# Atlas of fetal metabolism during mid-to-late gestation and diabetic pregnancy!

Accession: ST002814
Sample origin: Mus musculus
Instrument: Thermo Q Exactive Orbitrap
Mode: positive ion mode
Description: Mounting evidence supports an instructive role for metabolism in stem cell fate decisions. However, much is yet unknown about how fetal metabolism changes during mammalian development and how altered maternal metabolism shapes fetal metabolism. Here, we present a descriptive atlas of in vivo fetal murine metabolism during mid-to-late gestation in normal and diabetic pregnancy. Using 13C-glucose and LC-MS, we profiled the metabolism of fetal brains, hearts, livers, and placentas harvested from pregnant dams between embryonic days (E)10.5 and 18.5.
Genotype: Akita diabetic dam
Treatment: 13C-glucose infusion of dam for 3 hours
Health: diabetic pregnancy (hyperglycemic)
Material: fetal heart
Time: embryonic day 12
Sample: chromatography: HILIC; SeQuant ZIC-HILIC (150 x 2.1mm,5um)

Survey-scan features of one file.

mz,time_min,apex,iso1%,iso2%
406.222,11.11,6.1e3,-,-
181.122,11.11,5.4e3,-,-
195.974,11.11,4.8e3,-,-
306.075,11.17,3.5e4,-,-
133.113,11.17,2.7e4,-,-
133.092,11.17,1.9e4,-,-
133.101,11.17,1.8e4,-,-
171.053,11.17,1.8e4,-,-
217.950,11.17,1.6e4,-,-
328.057,11.17,1.2e4,-,-
235.051,11.17,1.1e4,-,-
186.912,11.17,9.1e3,-,-
145.097,11.17,8.3e3,-,-
133.118,11.17,7.0e3,-,-
362.022,11.17,6.4e3,-,-
252.025,11.17,5.6e3,-,-
261.159,11.17,4.7e3,-,-
134.100,11.22,1.9e5,17,4
155.079,11.22,1.3e5,6,-
344.184,11.22,1.1e5,12,-
177.061,11.22,5.5e4,-,-
163.108,11.22,3.5e4,-,-
217.053,11.22,2.3e4,-,-
195.059,11.22,1.8e4,-,-
252.063,11.22,1.2e4,-,-
253.097,11.22,1.1e4,-,-
70.066,11.22,1.0e4,-,-
185.089,11.22,8.9e3,-,-
196.093,11.22,8.8e3,-,-
388.148,11.22,8.6e3,-,-
184.920,11.22,8.4e3,-,-
239.964,11.22,7.0e3,-,-
213.094,11.28,4.7e4,-,-
424.101,11.28,1.7e4,-,-
177.086,11.28,8.8e3,-,-
304.936,11.28,7.5e3,-,-
230.175,11.28,5.6e3,-,-
133.056,11.34,1.8e4,-,-
133.115,11.34,1.8e4,-,-
340.040,11.34,1.1e4,-,-
106.972,11.34,6.9e3,-,-
221.017,11.34,6.2e3,-,-
87.056,11.34,5.7e3,-,-
376.017,11.34,5.5e3,-,-
212.013,11.40,5.4e4,-,-
274.056,11.40,2.4e4,-,-
212.071,11.40,2.1e4,-,-
197.008,11.40,9.6e3,-,-
405.198,11.40,9.5e3,-,-
178.986,11.40,8.2e3,-,-
218.895,11.40,8.1e3,-,-
163.075,11.40,6.4e3,-,-
245.149,11.40,5.7e3,-,-
286.201,11.40,5.7e3,-,-
161.092,11.40,5.6e3,-,-
187.144,11.40,4.6e3,-,-
100.112,11.46,1.3e5,7,-
212.058,11.46,7.1e4,-,-
162.929,11.46,2.9e4,-,-
240.170,11.46,1.1e4,-,-
286.849,11.46,1.1e4,-,-
239.932,11.46,9.3e3,-,-
273.959,11.46,9.2e3,-,-
216.159,11.46,7.5e3,-,-
142.123,11.46,7.4e3,-,-
272.032,11.46,6.6e3,-,-
331.002,11.46,6.6e3,-,-
138.055,11.46,6.3e3,-,-
185.128,11.51,1.6e5,19,-
262.143,11.51,1.2e4,-,-
277.094,11.51,6.3e3,-,-
171.120,11.51,6.3e3,-,-
158.922,11.51,5.5e3,-,-
150.026,11.51,5.5e3,-,-
246.242,11.51,5.3e3,-,-
111.081,11.51,4.8e3,-,-
218.984,11.57,1.3e4,-,-
228.170,11.57,1.1e4,-,-
242.999,11.57,7.2e3,-,-
284.294,11.57,6.1e3,-,-
118.091,11.57,5.7e3,-,-
227.200,11.57,5.0e3,-,-
221.074,11.57,4.5e3,-,-
598.067,11.63,1.3e5,28,19
603.023,11.63,5.3e4,28,19
174.160,11.63,4.8e4,-,-
405.009,11.63,3.6e4,-,-
604.087,11.63,3.1e4,-,-
601.077,11.63,2.1e4,51,36
625.005,11.63,2.0e4,-,-
422.035,11.63,1.4e4,-,-
609.042,11.63,1.2e4,-,-
606.032,11.63,7.9e3,-,-
340.222,11.63,7.2e3,-,-
270.180,11.63,6.9e3,-,-
194.098,11.63,6.2e3,-,-
172.110,11.63,5.9e3,-,-
335.157,11.63,5.6e3,-,-
234.089,11.63,5.2e3,-,-
372.215,11.68,3.9e4,-,-
205.092,11.68,1.7e4,-,-
234.918,11.68,1.0e4,-,-
275.207,11.68,8.4e3,-,-
220.925,11.68,8.3e3,-,-
164.135,11.68,7.8e3,-,-
297.960,11.68,7.3e3,-,-
164.151,11.68,7.1e3,-,-
169.086,11.68,6.8e3,-,-
296.917,11.68,5.5e3,-,-
215.973,11.68,5.2e3,-,-
195.983,11.68,5.1e3,-,-
198.149,11.68,4.7e3,-,-
142.948,11.74,5.5e4,-,-
212.117,11.74,3.0e4,-,-
183.110,11.74,3.0e4,-,-
212.078,11.74,1.9e4,-,-
203.956,11.80,2.8e4,-,-
212.019,11.80,2.3e4,-,-
243.157,11.80,1.1e4,-,-
226.180,11.80,6.4e3,-,-
183.975,11.80,5.7e3,-,-
115.095,11.80,5.2e3,-,-
279.093,11.80,5.1e3,-,-
226.936,11.85,1.4e4,-,-
136.950,11.85,1.3e4,-,-
219.983,11.85,1.2e4,-,-
198.001,11.85,8.8e3,-,-
174.149,11.85,7.1e3,-,-
205.118,11.85,5.9e3,-,-
232.190,11.85,5.4e3,-,-
207.059,11.85,5.1e3,-,-
362.022,11.85,5.1e3,-,-
124.004,11.85,5.1e3,-,-
123.007,11.85,4.7e3,-,-
318.154,11.85,4.4e3,-,-
120.972,11.91,3.0e4,-,-
254.161,11.91,1.7e4,-,-
193.002,11.91,8.1e3,-,-
203.934,11.91,7.2e3,-,-
161.999,11.91,6.3e3,-,-
236.112,11.91,6.2e3,-,-
261.945,11.91,6.2e3,-,-
218.102,11.91,5.5e3,-,-
127.087,11.91,4.9e3,-,-
80.050,11.91,4.6e3,-,-
184.889,11.96,1.3e4,-,-
201.973,11.96,8.3e3,-,-
126.053,11.96,7.4e3,-,-
373.994,11.96,6.9e3,-,-
334.002,11.96,6.8e3,-,-
325.160,12.02,1.1e5,12,-
347.142,12.02,4.0e4,-,-
162.907,12.02,1.8e4,-,-
487.212,12.02,9.2e3,-,-
140.971,12.02,8.4e3,-,-
142.005,12.02,6.2e3,-,-
296.926,12.02,5.8e3,-,-
199.996,12.02,5.4e3,-,-
369.124,12.08,7.5e3,-,-
244.933,12.08,7.1e3,-,-
238.091,12.19,7.3e3,-,-
266.914,12.19,5.9e3,-,-
230.197,12.25,1.8e4,-,-
212.139,12.25,1.8e4,-,-
187.144,12.25,5.8e3,-,-
127.075,12.25,5.4e3,-,-
147.092,12.36,9.2e4,-,-
212.059,12.36,9.0e4,8,-
212.105,12.36,8.2e4,-,-
276.195,12.36,5.1e4,-,-
84.081,12.36,4.5e4,-,-
291.023,12.36,1.2e4,-,-
380.170,12.36,1.1e4,-,-
290.268,12.36,9.8e3,-,-
297.040,12.36,9.3e3,-,-
146.129,12.36,8.3e3,-,-
159.124,12.36,7.8e3,-,-
183.138,12.36,6.8e3,-,-
214.180,12.36,6.7e3,-,-
144.138,12.36,6.3e3,-,-
212.128,12.41,1.1e5,7,-
266.078,12.41,4.2e4,-,-
402.164,12.41,4.0e4,-,-
289.053,12.41,2.4e4,-,-
212.111,12.41,2.1e4,-,-
382.199,12.41,1.9e4,-,-
413.163,12.41,1.9e4,-,-
134.081,12.41,1.1e4,-,-
190.144,12.41,1.0e4,-,-
169.118,12.41,9.7e3,-,-
137.025,12.41,7.9e3,-,-
154.086,12.41,7.6e3,-,-
153.050,12.41,6.8e3,-,-
278.211,12.41,6.7e3,-,-
138.066,12.41,6.4e3,-,-
88.058,12.41,6.4e3,-,-
447.346,12.41,6.3e3,-,-
147.094,12.47,1.5e5,-,-
147.132,12.47,1.4e5,6,-
148.110,12.47,1.2e5,-,-
